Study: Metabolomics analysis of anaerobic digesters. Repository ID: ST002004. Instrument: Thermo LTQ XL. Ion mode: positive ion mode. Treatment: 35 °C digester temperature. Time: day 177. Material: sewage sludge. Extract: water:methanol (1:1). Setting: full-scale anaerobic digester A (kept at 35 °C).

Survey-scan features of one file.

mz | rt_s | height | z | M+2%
283.117 | 37 | 7.8e3 | - | -
253.179 | 37 | 7.8e3 | - | -
350.326 | 38 | 8.5e4 | 1 | 21
333.300 | 38 | 5.0e4 | 1 | -
364.342 | 38 | 2.8e4 | - | -
408.368 | 38 | 2.4e4 | - | -
151.096 | 38 | 2.4e4 | - | -
308.170 | 38 | 2.4e4 | - | -
540.534 | 38 | 1.6e4 | - | -
568.565 | 38 | 1.3e4 | - | -
422.384 | 38 | 1.1e4 | - | -
230.175 | 38 | 8.5e3 | - | -
554.549 | 38 | 8.1e3 | - | -
336.310 | 39 | 3.7e4 | 1 | -
453.166 | 39 | 3.5e4 | 1 | -
319.284 | 39 | 2.1e4 | - | -
228.961 | 39 | 2.0e4 | - | -
502.279 | 39 | 2.0e4 | - | -
391.341 | 39 | 1.3e4 | - | -
460.268 | 39 | 1.2e4 | - | -
249.206 | 39 | 1.1e4 | - | -
357.311 | 40 | 1.9e5 | 1 | -
394.352 | 40 | 3.8e4 | 1 | -
105.069 | 40 | 2.6e4 | - | -
336.326 | 40 | 1.4e4 | - | -
235.154 | 40 | 1.3e4 | - | -
215.083 | 40 | 1.1e4 | - | -
228.232 | 40 | 9.5e3 | - | -
425.135 | 41 | 1.5e5 | 1 | -
216.159 | 41 | 8.2e4 | - | -
445.232 | 41 | 6.8e4 | 1 | -
474.247 | 41 | 3.2e4 | 1 | -
369.169 | 41 | 2.5e4 | 1 | -
363.310 | 41 | 2.3e4 | - | -
281.102 | 41 | 2.2e4 | - | -
267.122 | 41 | 1.7e4 | - | -
466.409 | 41 | 1.7e4 | - | -
377.325 | 41 | 1.7e4 | 1 | -
170.117 | 41 | 1.0e4 | - | -
276.180 | 41 | 9.8e3 | - | -
409.162 | 41 | 9.2e3 | - | -
293.195 | 41 | 8.3e3 | - | -
409.371 | 41 | 7.7e3 | - | -
228.196 | 41 | 9.5e4 | 1 | -
380.337 | 41 | 3.6e4 | 1 | -
104.992 | 41 | 2.0e4 | - | -
570.543 | 41 | 1.5e4 | 1 | -
268.227 | 41 | 1.1e4 | - | -
120.966 | 41 | 9.9e3 | - | -
556.529 | 41 | 9.4e3 | - | -
166.974 | 41 | 8.8e3 | - | -
89.079 | 41 | 7.9e3 | - | -
524.451 | 41 | 7.4e3 | - | -
584.560 | 42 | 1.5e4 | - | -
218.153 | 42 | 1.1e4 | - | -
352.305 | 42 | 9.0e3 | - | -
242.211 | 42 | 8.7e3 | - | -
280.263 | 42 | 8.2e3 | - | -
366.284 | 42 | 7.5e3 | - | -
243.170 | 43 | 2.1e5 | 1 | -
207.159 | 43 | 2.1e5 | 1 | -
224.185 | 43 | 2.7e4 | - | -
221.174 | 43 | 2.6e4 | - | -
214.180 | 43 | 1.8e4 | - | -
276.195 | 43 | 1.3e4 | - | -
482.367 | 43 | 9.9e3 | - | -
496.347 | 43 | 8.0e3 | - | -
264.180 | 43 | 7.3e3 | - | -
88.075 | 44 | 2.5e5 | - | -
244.227 | 44 | 8.5e4 | - | -
438.378 | 44 | 3.9e4 | 1 | -
269.193 | 44 | 9.6e3 | - | -
245.115 | 44 | 9.1e3 | - | -
372.275 | 44 | 7.5e3 | - | -
272.222 | 45 | 6.7e4 | - | -
424.363 | 45 | 5.2e4 | 1 | -
231.159 | 45 | 3.2e4 | - | -
249.169 | 45 | 2.3e4 | - | -
452.394 | 45 | 1.8e4 | - | -
208.154 | 45 | 1.6e4 | - | -
289.201 | 45 | 1.1e4 | - | -
266.196 | 45 | 1.0e4 | - | -
200.164 | 45 | 1.0e4 | - | -
212.164 | 45 | 9.8e3 | - | -
295.120 | 45 | 8.9e3 | - | -
64.015 | 46 | 3.6e5 | - | -
286.237 | 46 | 1.6e5 | 1 | -
159.043 | 46 | 7.2e4 | - | -
324.238 | 46 | 5.2e4 | 1 | -
498.362 | 46 | 2.9e4 | 1 | -
556.404 | 46 | 2.2e4 | - | -
396.331 | 46 | 1.4e4 | - | -
329.193 | 46 | 1.1e4 | - | -
227.164 | 46 | 8.8e3 | - | -
271.151 | 46 | 8.5e3 | - | -
510.435 | 46 | 7.8e3 | - | -
144.982 | 47 | 8.9e4 | - | -
502.372 | 47 | 7.5e4 | 1 | -
142.016 | 47 | 6.4e4 | - | -
382.280 | 47 | 4.2e4 | 1 | -
614.446 | 47 | 2.0e4 | - | -
186.149 | 47 | 1.7e4 | - | -
162.946 | 47 | 1.3e4 | - | -
296.258 | 47 | 1.1e4 | - | -
200.902 | 47 | 9.1e3 | - | -
251.185 | 48 | 3.6e5 | - | -
309.227 | 48 | 2.3e5 | - | -
193.143 | 48 | 1.2e5 | - | -
313.248 | 48 | 7.7e4 | - | -
546.399 | 48 | 7.3e4 | - | -
482.404 | 48 | 5.2e4 | - | -
468.389 | 48 | 4.2e4 | - | -
440.321 | 48 | 4.0e4 | - | -
146.980 | 48 | 3.0e4 | - | -
273.167 | 48 | 2.8e4 | - | -
226.180 | 48 | 2.6e4 | - | -
256.227 | 48 | 2.1e4 | - | -
302.232 | 48 | 1.7e4 | - | -
672.489 | 48 | 1.3e4 | - | -
229.154 | 48 | 1.3e4 | - | -
172.133 | 48 | 1.2e4 | - | -
500.379 | 49 | 1.0e5 | - | -
297.242 | 49 | 9.6e4 | - | -
284.221 | 49 | 7.5e4 | - | -
526.430 | 49 | 6.2e4 | - | -
295.226 | 49 | 5.5e4 | - | -
590.425 | 49 | 5.3e4 | - | -
198.149 | 49 | 4.8e4 | - | -
512.415 | 49 | 4.5e4 | - | -
389.250 | 49 | 4.2e4 | - | -
331.209 | 49 | 3.3e4 | - | -
308.095 | 49 | 2.7e4 | - | -
237.169 | 49 | 2.7e4 | - | -
96.921 | 49 | 1.6e4 | - | -
289.161 | 49 | 1.5e4 | - | -
387.235 | 49 | 8.1e3 | - | -
60.044 | 50 | 4.3e5 | - | -
244.190 | 50 | 4.3e4 | - | -
256.263 | 50 | 3.9e4 | - | -
114.091 | 50 | 2.7e4 | - | -
400.290 | 50 | 2.7e4 | - | -
328.321 | 50 | 2.1e4 | - | -
246.206 | 50 | 1.9e4 | - | -
556.907 | 50 | 1.8e4 | 2 | -
242.175 | 50 | 1.6e4 | - | -
66.150 | 50 | 1.1e4 | - | -
347.204 | 50 | 1.1e4 | - | -
300.289 | 51 | 1.0e5 | - | -
316.284 | 51 | 2.8e4 | - | -
165.109 | 51 | 1.9e4 | - | -
140.001 | 51 | 1.8e4 | - | -
302.268 | 51 | 1.6e4 | - | -
181.028 | 51 | 1.1e4 | - | -
124.087 | 51 | 9.9e3 | - | -
194.728 | 51 | 7.8e3 | - | -
128.070 | 51 | 7.3e3 | - | -
290.268 | 51 | 4.3e5 | 1 | -
406.202 | 51 | 2.1e5 | 1 | -
118.086 | 51 | 2.7e4 | - | -
124.086 | 51 | 1.9e4 | - | -
558.436 | 51 | 1.6e4 | - | -
441.342 | 51 | 9.6e3 | - | -
326.378 | 52 | 2.4e4 | - | -
316.211 | 52 | 1.2e4 | - | -
192.141 | 52 | 9.3e3 | - | -
101.071 | 53 | 4.5e4 | - | -
242.284 | 54 | 1.5e5 | 1 | -
123.091 | 54 | 1.2e5 | 1 | -
358.367 | 54 | 2.0e4 | - | -
164.112 | 54 | 8.6e3 | - | -
304.299 | 55 | 2.7e4 | 1 | -
356.352 | 55 | 1.7e4 | - | -
330.336 | 57 | 1.8e4 | - | -
227.175 | 59 | 3.5e4 | - | -
286.118 | 60 | 1.2e4 | - | -
131.081 | 60 | 7.6e3 | - | -
74.096 | 61 | 5.9e4 | - | -
302.305 | 61 | 1.8e4 | - | -
114.091 | 62 | 1.4e4 | - | -
88.063 | 62 | 1.2e4 | - | -
105.090 | 62 | 9.5e3 | - | -
372.347 | 64 | 8.2e3 | - | -
158.153 | 64 | 7.5e3 | - | -
287.116 | 65 | 1.8e4 | - | -
287.028 | 65 | 7.6e3 | - | -
179.040 | 66 | 1.1e5 | - | -
232.043 | 66 | 1.9e4 | - | -
716.060 | 66 | 1.2e4 | - | -
408.368 | 66 | 7.7e3 | - | -
438.378 | 67 | 2.0e4 | - | -
89.059 | 67 | 1.6e4 | - | -
459.350 | 67 | 1.5e4 | - | -
173.078 | 67 | 7.8e3 | - | -
143.063 | 68 | 7.9e3 | - | -
251.185 | 69 | 1.3e4 | - | -
605.035 | 69 | 7.3e3 | - | -
118.086 | 70 | 8.4e3 | - | -
56.049 | 70 | 7.4e3 | - | -
59.060 | 71 | 4.3e5 | - | -
165.113 | 71 | 1.1e4 | - | -
